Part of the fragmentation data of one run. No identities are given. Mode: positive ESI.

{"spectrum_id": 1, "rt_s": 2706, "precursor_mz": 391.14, "mz": [113.0297,148.9428,166.9180,259.8364,260.7555,279.0546], "abundance": [7,100,27,3,11,40]}

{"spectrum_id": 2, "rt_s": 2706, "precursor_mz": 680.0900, "mz": [273.1048,340.9373,408.7526,428.7495,474.8776,496.8233,497.9474,542.9193,543.9158,544.7907,567.1906,567.9883,604.4902,605.2645,610.7966,611.7424,622.2414,623.2091,632.6784,634.8449,660.7456,661.4098,662.2917,663.2479,664.2567,669.6417,670.2421,678.5690], "abundance": [16,18,38,23,12,68,11,76,30,12,43,13,14,12,100,23,13,34,63,18,31,68,42,53,13,45,42,15]}

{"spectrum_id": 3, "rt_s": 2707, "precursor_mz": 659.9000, "mz": [199.0807,221.1402,243.1021,265.0479,273.0332,273.6974,309.1880,333.7682,341.1358,353.1083,355.6918,377.7658,385.2301,399.8466,408.8859,476.8804,516.3204,522.8104,524.8969,525.8799,590.6183,606.8326,607.5444,628.8288,629.5256,635.2576,642.5659,650.6708], "abundance": [8,23,8,10,9,16,11,19,18,8,22,20,17,25,9,13,15,12,100,8,8,12,7,13,11,11,20,27]}

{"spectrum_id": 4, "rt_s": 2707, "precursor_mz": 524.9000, "mz": [177.0838,198.9763,202.1046,221.0236,239.3008,243.1340,264.9747,309.0356,310.2184,327.0672,340.8481,341.8836,344.1682,384.0995,387.9679,396.7211,397.4133,410.9792,427.3748,441.4424,455.8549,458.8559,472.1541,480.8611,494.5631,502.7422,503.8701,516.1945], "abundance": [23,11,4,31,13,30,13,19,6,8,4,10,3,14,11,10,3,13,4,11,9,4,35,13,11,8,16,100]}

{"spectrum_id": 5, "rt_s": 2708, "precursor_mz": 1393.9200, "mz": [1206.8785,1223.7710,1235.1180,1268.8131,1290.6648,1291.8566,1293.1866,1300.3511,1304.3262,1309.8441,1312.6304,1318.7317,1319.6031,1331.1213,1339.9272,1345.1306,1346.3016,1347.7383,1348.7997,1350.2516,1360.0353,1363.0636,1365.2117,1368.2666,1370.0369,1371.1584,1374.3939,1376.2994], "abundance": [21,27,17,17,21,17,52,23,31,17,16,18,22,24,82,40,49,50,29,16,21,34,100,17,39,29,33,44]}

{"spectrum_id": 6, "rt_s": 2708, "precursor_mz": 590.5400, "mz": [177.1190,199.1780,221.1656,273.0054,273.7073,289.2557,291.2558,308.6798,317.3125,335.0671,340.7635,352.7336,386.8199,396.4694,397.2532,408.7787,418.4933,454.8897,474.6662,518.8631,520.1226,522.9785,537.9677,559.9393,564.3090,572.3065,573.4526,581.8137], "abundance": [4,4,5,9,8,3,10,7,10,5,4,16,4,6,5,11,4,14,4,100,4,6,11,12,3,3,8,47]}

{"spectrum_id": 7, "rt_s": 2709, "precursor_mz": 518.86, "mz": [147.0876,165.0646,173.1967,177.1581,194.8976,198.9994,203.1590,207.1213,208.7771,221.1333,235.0447,243.0585,246.8380,266.8608,267.7311,274.0264,282.3018,288.1379,295.6871,327.1444,341.1542,421.8469,429.2534,430.3472,443.6583,464.4976,472.9532,474.8493], "abundance": [10,29,14,30,21,42,9,24,19,65,28,100,10,11,71,19,9,20,24,25,12,32,14,18,16,10,11,55]}

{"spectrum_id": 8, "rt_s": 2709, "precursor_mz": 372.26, "mz": [194.9751,235.0411,251.1080,252.1117,257.0371,259.1138,269.0800,283.2544,295.0014,310.9209,311.9760,313.1665,315.1890,328.9240,329.9911,353.0108,354.0343,355.0444,356.2169,357.2959,358.3087], "abundance": [35,4,16,3,8,7,5,5,10,73,18,3,4,100,9,26,6,10,69,38,7]}

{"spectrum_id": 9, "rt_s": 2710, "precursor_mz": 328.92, "mz": [195.0222,268.9148,310.9677,312.0204], "abundance": [27,4,100,11]}

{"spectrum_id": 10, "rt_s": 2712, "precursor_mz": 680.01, "mz": [273.7551,408.8126,428.8401,474.7794,496.8927,497.8717,542.8019,543.8570,564.8077,566.3246,606.5242,608.4384,610.7089,611.8344,612.7486,621.2678,623.1183,632.7770,633.8276,643.4631,648.5922,650.7245,652.4622,660.4692,661.3712,662.3090,663.1304,669.8632], "abundance": [12,20,25,13,71,11,47,40,17,12,11,14,67,41,11,15,32,43,25,12,12,22,13,15,100,26,22,59]}

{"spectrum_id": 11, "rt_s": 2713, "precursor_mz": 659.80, "mz": [199.1431,221.0507,243.1349,265.0350,272.8483,273.7995,309.0835,333.7603,341.1296,353.2038,355.7952,377.8061,385.2142,476.8390,516.1442,522.7266,524.0663,524.7900,525.4189,553.7756,590.8996,607.0507,608.3042,628.9892,635.3672,641.7479,642.5092,650.7982], "abundance": [11,27,11,15,12,18,13,17,25,11,43,40,21,16,25,17,12,100,47,12,13,31,12,27,14,18,23,24]}

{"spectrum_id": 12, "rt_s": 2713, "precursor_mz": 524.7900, "mz": [177.1727,194.1556,199.1201,221.0432,239.0556,265.3136,272.2279,274.1921,287.0910,295.1518,309.2546,326.2363,327.2191,330.2703,340.9401,341.7678,353.2851,354.2483,388.0730,410.9688,459.0710,462.9925,472.1190,481.0396,494.4339,502.9915,516.1503,516.7764], "abundance": [72,7,59,100,22,68,17,18,12,8,14,11,17,16,10,10,32,19,30,24,11,26,19,34,11,74,36,12]}

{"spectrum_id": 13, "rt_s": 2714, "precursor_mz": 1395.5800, "mz": [549.4382,1117.5479,1221.2776,1250.1042,1256.5371,1272.5066,1276.6252,1282.1743,1296.2628,1313.5822,1318.5000,1323.9775,1325.2483,1336.6936,1347.8085,1358.8534,1359.5558,1361.1353,1365.8741,1367.3632,1368.6490,1369.3971,1370.3982,1373.8665,1375.6169,1376.6628,1377.6877,1378.5630], "abundance": [56,38,26,30,25,26,26,25,44,48,31,89,44,23,29,90,47,35,29,96,91,23,31,100,46,48,73,43]}

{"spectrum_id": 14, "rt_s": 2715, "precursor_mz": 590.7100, "mz": [177.0972,221.2449,243.0545,265.0618,291.1951,309.2788,317.3891,330.6508,335.1998,396.9235,408.9548,453.7264,454.9175,474.7241,496.7122,502.2346,518.8423,522.8669,529.2290,537.6694,543.7752,559.7200,564.3451,571.1905,572.1447,573.2398,581.0876,581.8124], "abundance": [5,3,4,6,14,4,8,9,4,10,6,4,9,5,5,5,100,5,4,7,5,11,5,4,6,12,11,100]}

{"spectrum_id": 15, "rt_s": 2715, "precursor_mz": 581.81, "mz": [177.0478,209.1297,221.1349,242.9915,263.1401,265.1165,291.0589,294.2466,330.6847,335.2382,374.8238,414.1831,428.0321,439.4969,447.0819,458.2222,494.4811,510.2658,518.6695,519.3028,524.8623,546.3422,558.8174,559.9381], "abundance": [6,6,8,12,3,11,8,6,12,13,4,3,5,7,4,7,5,4,100,7,3,8,4,15]}

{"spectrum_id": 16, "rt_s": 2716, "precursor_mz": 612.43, "mz": [221.0835,266.9242,268.0314,268.9727,281.0316,282.0566,283.0168,291.2914,308.8968,330.7498,352.8658,355.0878,356.0793,357.0510,358.1099,371.0427,372.0981,540.8648,559.8281,581.7838,593.5250,594.3388,595.2358,603.7601], "abundance": [8,13,9,4,7,6,4,5,4,6,7,81,100,51,4,5,3,39,6,4,3,3,6,7]}

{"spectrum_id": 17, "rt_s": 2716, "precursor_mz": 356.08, "mz": [266.9189,267.9869,269.0135,284.9050,285.9819,286.9884,339.0428,340.0611], "abundance": [100,68,41,15,10,6,5,4]}

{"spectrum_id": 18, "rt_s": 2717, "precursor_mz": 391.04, "mz": [112.9519,148.9642,167.0152,279.0511,371.9873], "abundance": [7,100,27,35,4]}

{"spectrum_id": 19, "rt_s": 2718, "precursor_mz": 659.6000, "mz": [221.0332,265.1392,309.1308,317.6931,333.7269,341.0940,353.1612,355.8380,377.8093,385.1992,397.1481,399.4865,408.8358,421.8056,454.8501,476.8984,516.3656,522.6539,524.9587,590.7072,591.5108,607.0551,607.9739,628.7070,629.3404,641.6526,642.2619,642.9250], "abundance": [23,8,10,8,8,16,8,25,22,14,8,13,8,8,8,9,17,10,100,8,7,21,8,11,10,8,11,9]}

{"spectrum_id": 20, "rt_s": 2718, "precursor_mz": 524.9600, "mz": [177.0366,199.0594,221.0992,252.0369,264.7056,267.1290,282.1150,287.0547,307.1307,340.1178,340.9179,344.1012,353.1358,375.0250,383.3045,387.7054,397.2550,415.3292,441.3625,455.8088,463.1621,471.9053,472.7892,481.2360,494.2443,502.9597,516.2022,516.8517], "abundance": [62,62,55,27,24,26,11,48,20,12,19,14,36,32,10,43,12,39,24,66,45,37,18,42,16,100,79,11]}

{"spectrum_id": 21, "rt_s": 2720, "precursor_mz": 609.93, "mz": [221.0579,266.9435,280.9996,355.0876,371.0363,472.8034,562.8140,591.2896,592.2813], "abundance": [3,12,8,100,5,4,5,20,9]}

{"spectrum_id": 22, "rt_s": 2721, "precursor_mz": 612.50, "mz": [221.1988,266.9403,267.9419,268.9526,280.9911,282.0228,283.0500,291.2783,295.7227,308.8790,317.3261,330.6841,352.6818,355.0052,355.9818,357.0273,358.0294,370.9283,372.0330,374.9145,396.7379,476.9699,540.9178,559.9202,581.6987,593.6440,595.3405,603.8122], "abundance": [7,13,7,6,8,6,5,6,4,4,3,7,9,81,100,54,8,4,4,4,5,3,42,5,4,4,4,15]}

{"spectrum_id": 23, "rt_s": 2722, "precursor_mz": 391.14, "mz": [113.0104,148.9412,166.9263,260.7137,278.9999,372.0151], "abundance": [7,100,29,10,38,3]}

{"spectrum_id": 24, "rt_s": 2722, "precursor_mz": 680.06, "mz": [223.1236,309.0069,331.2272,408.9229,428.8006,474.9549,476.0721,496.7466,542.7594,543.7150,544.9876,566.9773,606.9593,610.8771,617.5212,619.0817,622.6494,623.2999,624.4075,632.7143,633.9412,635.0095,660.7180,661.3992,662.3783,663.3478,669.8583,670.6213], "abundance": [17,24,20,19,18,20,15,64,82,24,24,17,27,66,21,24,17,41,20,50,17,21,22,88,54,25,100,19]}

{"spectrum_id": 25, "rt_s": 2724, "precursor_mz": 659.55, "mz": [221.0964,243.1136,264.9802,295.6823,309.1348,333.7678,340.9674,353.1929,355.8198,378.1980,385.1925,399.7214,408.7392,421.5104,454.9388,476.9093,516.1183,516.8854,522.7935,524.7944,525.4684,590.5806,605.1440,606.8973,628.7980,629.4468,642.0798,649.4084], "abundance": [37,17,18,28,15,25,49,15,41,15,28,35,11,18,17,16,26,12,22,100,31,13,11,23,28,11,33,29]}

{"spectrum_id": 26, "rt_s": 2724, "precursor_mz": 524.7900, "mz": [176.9402,221.1284,230.2617,242.9694,250.8500,256.1277,264.9724,286.9049,308.9579,339.4131,340.6815,341.9750,353.1425,387.9983,397.1914,398.1691,399.2502,407.9970,436.9163,455.8330,463.0598,472.1624,486.4156,493.5624,502.7654,507.1604,516.2183,517.0709], "abundance": [13,100,12,18,22,5,20,18,10,5,14,15,8,6,19,6,5,10,11,11,9,9,5,9,28,17,82,5]}

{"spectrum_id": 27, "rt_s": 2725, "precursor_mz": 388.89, "mz": [158.9702,252.8969,272.9029,274.0134,274.9420,296.1652,318.9836,319.9125,320.9860,327.9469,329.2385,369.9941,371.1657], "abundance": [6,4,8,7,4,4,4,66,44,4,4,3,100]}

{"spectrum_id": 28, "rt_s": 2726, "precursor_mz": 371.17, "mz": [133.0370,177.0432,195.1112,221.2124,232.1054,239.2966,242.3040,243.1751,244.2244,259.0851,265.0867,283.2598,303.0268,309.1625,325.1105,327.1879,335.3530,339.2773,343.7045,352.1862,353.3148], "abundance": [100,82,11,15,5,11,4,4,4,4,22,21,4,12,3,35,7,3,3,13,20]}

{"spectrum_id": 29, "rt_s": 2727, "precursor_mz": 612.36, "mz": [221.0339,222.0668,267.0141,268.0585,269.0616,281.0381,282.1354,283.1829,291.1120,308.7017,330.7396,335.2753,355.0468,356.0903,357.0471,358.1144,370.9977,371.9958,396.7717,476.5340,540.8334,559.8949,581.9246,593.6992,594.9907,603.7881], "abundance": [10,4,15,9,6,7,7,4,7,4,7,3,82,100,55,10,4,6,3,4,52,8,8,5,5,8]}

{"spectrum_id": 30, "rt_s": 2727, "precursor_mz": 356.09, "mz": [266.9651,267.9868,269.0276,284.9236,285.8754,286.9998,339.1205,340.0735], "abundance": [100,66,34,18,14,5,4,5]}

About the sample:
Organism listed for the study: Uncultured marine microbial community
MS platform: LTQ
Study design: Intact polar lipids were extracted from marine particulate organic matter collected in the water column of a Pacific Ocean trench region. Runs are labelled by sampling depth and ionization mode.
Sample: extract: intact polar lipids; method: positive ionization, LTQ; setting: water column depth 140 m; material: marine particulate organic matter
Title: Intact Polar Lipids from Marine Particulate Org Surface
